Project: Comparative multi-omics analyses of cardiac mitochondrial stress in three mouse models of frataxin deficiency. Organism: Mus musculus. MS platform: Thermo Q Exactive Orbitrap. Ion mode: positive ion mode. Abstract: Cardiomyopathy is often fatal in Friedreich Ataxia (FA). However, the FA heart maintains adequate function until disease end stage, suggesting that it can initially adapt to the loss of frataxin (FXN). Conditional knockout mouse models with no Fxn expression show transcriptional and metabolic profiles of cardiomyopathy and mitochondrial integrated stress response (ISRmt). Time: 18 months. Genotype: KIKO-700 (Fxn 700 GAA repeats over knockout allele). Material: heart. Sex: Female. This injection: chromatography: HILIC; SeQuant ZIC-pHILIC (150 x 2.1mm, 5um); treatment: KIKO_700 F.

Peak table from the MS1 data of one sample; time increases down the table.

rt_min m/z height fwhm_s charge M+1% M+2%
11.12 97.026 6.6e4 17 - - -
11.12 119.035 6.6e4 7 - - -
11.12 982.200 4.8e4 7 - - -
11.12 84.057 4.3e4 18 - - -
11.14 251.070 3.5e5 12 1 16 -
11.14 635.138 2.0e5 11 - - -
11.14 348.105 1.4e5 14 - - -
11.14 184.087 1.3e5 11 - - -
11.14 395.162 8.5e4 22 - - -
11.16 185.071 3.0e5 15 - - -
11.16 125.000 2.1e5 15 - - -
11.16 360.150 1.4e5 33 - - -
11.16 98.984 1.1e5 16 - - -
11.16 152.057 7.3e4 7 - - -
11.16 457.169 6.7e4 19 - - -
11.16 98.060 5.9e4 8 - - -
11.16 591.103 5.4e4 8 - - -
11.16 177.088 4.4e4 19 - - -
11.16 359.168 4.3e4 10 - - -
11.16 252.054 4.3e4 15 - - -
11.18 878.199 1.0e5 11 - - -
11.18 167.082 8.1e4 383 - - -
11.18 244.166 5.0e4 11 - - -
11.20 124.087 2.9e5 12 - - -
11.20 166.026 2.2e5 12 - - -
11.20 140.011 8.8e4 13 - - -
11.20 305.102 6.0e4 7 - - -
11.20 142.123 5.9e4 382 - - -
11.20 183.062 5.5e4 24 - - -
11.20 636.141 5.0e4 10 - - -
11.20 215.158 5.0e4 52 - - -
11.22 351.187 1.2e5 16 - - -
11.22 287.037 6.9e4 11 - - -
11.22 157.097 6.2e4 38 - - -
11.22 471.141 5.1e4 7 - - -
11.22 159.100 4.3e4 15 - - -
11.22 191.081 4.0e4 18 - - -
11.22 294.228 4.0e4 34 - - -
11.24 206.055 2.9e5 23 - - -
11.24 289.162 7.6e4 18 - - -
